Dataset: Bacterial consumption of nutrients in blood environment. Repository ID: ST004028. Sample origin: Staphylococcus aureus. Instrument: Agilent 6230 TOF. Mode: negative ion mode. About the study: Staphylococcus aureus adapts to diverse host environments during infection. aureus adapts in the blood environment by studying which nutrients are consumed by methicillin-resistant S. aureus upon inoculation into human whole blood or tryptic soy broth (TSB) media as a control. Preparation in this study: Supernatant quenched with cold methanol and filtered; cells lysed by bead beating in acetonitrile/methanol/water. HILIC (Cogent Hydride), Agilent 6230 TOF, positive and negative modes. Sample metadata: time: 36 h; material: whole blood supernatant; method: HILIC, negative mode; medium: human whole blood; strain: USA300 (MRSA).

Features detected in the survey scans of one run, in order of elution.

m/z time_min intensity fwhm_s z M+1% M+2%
754.738 7.50 1.1e4 51 - - -
768.704 7.50 1.0e4 54 - - -
198.945 7.50 9.3e3 126 - - -
838.704 7.50 9.1e3 45 - - -
600.779 7.52 1.9e4 64 1 18 -
752.728 7.52 1.9e4 65 - - -
713.471 7.52 8.3e3 15 1 43 59
686.754 7.52 7.1e3 32 - - -
212.920 7.54 3.0e4 74 - - -
974.671 7.54 7.9e3 60 1 50 -
181.977 7.54 6.5e3 8 - - -
364.868 7.55 3.0e4 74 - - -
518.816 7.55 1.1e4 68 - - -
516.817 7.57 2.7e4 71 - - -
836.690 7.57 1.3e4 62 1 40 -
616.754 7.57 8.1e3 42 - - -
862.701 7.57 7.1e3 98 - - -
904.677 7.59 1.5e4 66 1 42 -
366.867 7.59 9.6e3 72 - - -
296.881 7.60 1.7e4 60 - - -
350.894 7.60 9.5e3 112 - - -
988.640 7.60 9.4e3 57 - - -
906.689 7.60 9.2e3 78 1 40 -
1056.628 7.60 8.7e3 63 - - -
922.673 7.60 6.9e3 54 - - -
957.691 7.60 6.4e3 89 - - -
710.754 7.62 7.5e3 124 - - -
738.755 7.64 1.2e4 62 - - -
1037.997 7.64 7.3e3 15 - - -
668.766 7.65 2.5e4 72 - - -
820.715 7.65 2.1e4 74 1 37 -
432.856 7.67 3.6e4 87 - - -
972.664 7.67 1.2e4 69 1 43 -
434.854 7.67 9.3e3 84 - - -
1192.601 7.67 8.0e3 80 - - -
586.805 7.70 1.1e4 93 - - -
1040.651 7.72 9.1e3 83 1 58 -
1176.621 7.72 7.4e3 98 - - -
686.764 7.72 7.2e3 49 - - -
737.758 7.75 7.7e3 86 - - -
770.726 7.77 7.5e3 50 - - -
1042.663 7.77 6.8e3 106 - - -
654.793 7.85 1.1e4 77 - - -
736.753 7.90 2.6e4 84 - - -
812.715 7.92 6.6e3 72 - - -
502.843 7.94 9.1e3 120 - - -
846.726 7.95 6.8e3 132 - - -
890.707 8.00 1.0e4 79 - - -
888.702 8.02 1.7e4 83 - - -
838.716 8.02 7.9e3 20 1 45 -
952.677 8.04 6.5e3 28 - - -
1021.633 8.05 1.1e4 9 - - -
1038.000 8.05 8.3e3 40 - - -
958.696 8.05 8.0e3 108 - - -
1017.658 8.07 3.3e4 20 1 60 -
939.635 8.07 2.1e4 57 - - -
940.679 8.07 1.5e4 20 - - -
956.689 8.07 1.3e4 95 - - -
941.662 8.07 1.1e4 18 - - -
722.782 8.07 1.1e4 113 - - -
1092.660 8.07 8.0e3 129 - - -
1108.638 8.07 7.8e3 101 - - -
728.755 8.07 7.4e3 83 1 58 -
182.991 8.07 7.0e3 35 - - -
266.933 8.10 9.0e3 81 - - -
1022.637 8.10 7.8e3 16 - - -
1021.677 8.12 1.1e4 6 - - -
1019.664 8.14 9.0e3 22 - - -
694.777 8.14 8.4e3 135 - - -
805.744 8.14 8.1e3 101 - - -
652.792 8.15 2.8e4 109 1 23 -
873.731 8.15 7.0e3 123 - - -
874.732 8.17 8.3e3 116 - - -
942.712 8.17 6.7e3 116 - - -
1024.676 8.19 1.1e4 126 - - -
568.830 8.22 3.0e4 146 - - -
570.831 8.22 9.5e3 187 - - -
416.882 8.24 3.7e4 211 1 13 -
721.783 8.24 7.0e3 136 - - -
796.740 8.24 6.6e3 116 - - -
1160.646 8.25 6.6e3 75 1 64 55
1021.641 8.29 1.1e4 12 - - -
720.779 8.30 2.8e4 125 - - -
218.935 8.30 8.4e3 11 - - -
154.974 8.34 1.2e4 38 - - -
872.727 8.37 1.8e4 113 - - -
830.749 8.37 8.2e3 79 - - -
1076.686 8.37 6.8e3 67 - - -
418.885 8.44 7.4e3 13 - - -
788.766 8.48 2.3e4 141 - - -
670.795 8.48 7.0e3 31 - - -
1008.698 8.50 9.7e3 86 - - -
1026.680 8.50 6.5e3 70 - - -
712.778 8.52 7.2e3 87 - - -
636.818 8.53 3.1e4 150 - - -
198.013 8.53 7.1e3 16 - - -
858.756 8.55 7.0e3 59 - - -
890.727 8.58 6.7e3 38 - - -
638.819 8.60 1.0e4 91 - - -
924.739 8.62 1.2e4 67 - - -
1021.660 8.62 1.2e4 7 - - -
418.881 8.63 8.2e3 140 - - -
705.809 8.63 6.9e3 84 - - -
654.803 8.65 7.8e3 13 - - -
774.793 8.65 7.8e3 81 - - -
145.973 8.65 7.3e3 12 - - -
88.004 8.65 7.1e3 136 - - -
746.788 8.67 1.1e4 63 - - -
840.778 8.68 1.5e4 65 - - -
773.793 8.68 6.5e3 67 - - -
620.844 8.70 3.2e4 60 - - -
992.724 8.70 8.6e3 68 - - -
1060.710 8.70 7.3e3 40 - - -
738.782 8.72 7.8e3 29 - - -
696.802 8.77 8.0e3 33 - - -
654.808 8.78 6.8e3 33 - - -
452.922 8.80 1.6e4 38 - - -
814.774 8.82 9.7e3 49 - - -
976.750 8.82 7.0e3 25 - - -
772.792 8.83 2.3e4 63 - - -
790.769 8.83 1.0e4 118 - - -
154.977 8.85 9.9e3 7 - - -
762.764 8.85 9.1e3 128 - - -
216.933 8.87 1.7e4 61 - - -
824.802 8.87 1.2e4 49 - - -
882.760 8.87 6.7e3 34 - - -
316.946 8.88 4.0e4 65 - - -
468.895 8.88 3.2e4 61 1 14 -
688.831 8.88 2.4e4 54 - - -
218.935 8.88 1.3e4 43 - - -
322.893 8.88 7.8e3 67 - - -
253.097 8.88 7.5e3 8 - - -
302.999 8.90 7.0e3 124 - - -
536.883 8.92 2.8e4 59 - - -
672.857 8.92 1.5e4 39 - - -
908.763 8.92 1.0e4 65 - - -
554.857 8.92 8.5e3 95 - - -
730.814 8.92 8.2e3 41 - - -
458.867 8.92 7.5e3 59 - - -
280.113 8.92 7.4e3 10 - - -
764.781 8.92 6.7e3 57 - - -
604.870 8.93 2.1e4 46 - - -
756.817 8.93 1.7e4 53 1 32 -
662.828 8.93 9.3e3 41 - - -
588.895 8.93 7.7e3 37 - - -
390.881 8.93 6.8e3 80 - - -
610.817 8.95 9.8e3 74 - - -
526.855 8.95 6.7e3 45 - - -
678.802 8.98 9.7e3 92 - - -
542.831 8.98 7.9e3 88 - - -
594.843 9.00 8.1e3 44 - - -
622.845 9.00 8.1e3 52 - - -
486.870 9.00 7.8e3 134 - - -
933.590 9.00 6.7e3 54 - - -
740.840 9.02 8.2e3 44 - - -
1022.699 9.07 8.0e3 11 - - -
1038.005 9.08 7.6e3 24 - - -
204.089 9.12 8.2e3 33 - - -
638.821 9.12 7.3e3 41 - - -
340.065 9.12 6.5e3 30 - - -
198.010 9.13 1.4e4 64 - - -
328.985 9.15 1.8e4 14 - - -
253.093 9.15 1.4e4 30 - - -
784.827 9.15 1.0e4 17 1 37 -
464.966 9.15 8.8e3 10 - - -
852.813 9.15 8.5e3 14 - - -
321.081 9.17 3.8e4 22 1 18 -
366.138 9.17 2.7e4 27 1 25 -
344.962 9.17 1.5e4 15 - - -
412.946 9.17 1.5e4 15 - - -
480.131 9.17 1.3e4 10 - - -
396.972 9.17 1.2e4 14 - - -
548.921 9.17 1.2e4 14 - - -
564.895 9.17 1.1e4 15 - - -
616.907 9.17 1.0e4 16 - - -
684.891 9.17 8.7e3 14 - - -
800.803 9.17 7.6e3 18 - - -
338.078 9.17 6.5e3 9 - - -
532.946 9.17 6.4e3 16 - - -
920.804 9.17 6.4e3 6 - - -
337.075 9.18 3.8e4 28 1 16 -
260.997 9.18 2.9e4 12 - - -
276.976 9.18 1.2e4 10 - - -
700.867 9.18 1.1e4 15 - - -
632.881 9.18 1.1e4 17 - - -
351.090 9.18 1.0e4 21 - - -
768.855 9.18 1.0e4 12 - - -
207.087 9.18 7.4e3 33 - - -
250.964 9.18 6.6e3 79 - - -
298.151 9.20 1.7e4 43 1 22 -
480.934 9.20 1.4e4 14 - - -
256.957 9.20 6.4e3 7 - - -
170.947 9.22 9.7e3 15 - - -
496.908 9.22 9.5e3 17 - - -
428.921 9.22 6.8e3 17 - - -
280.111 9.23 2.1e4 42 - - -
648.855 9.23 9.1e3 18 - - -
580.869 9.23 6.6e3 20 - - -
154.975 9.25 1.3e4 55 - - -
716.841 9.25 9.3e3 19 - - -
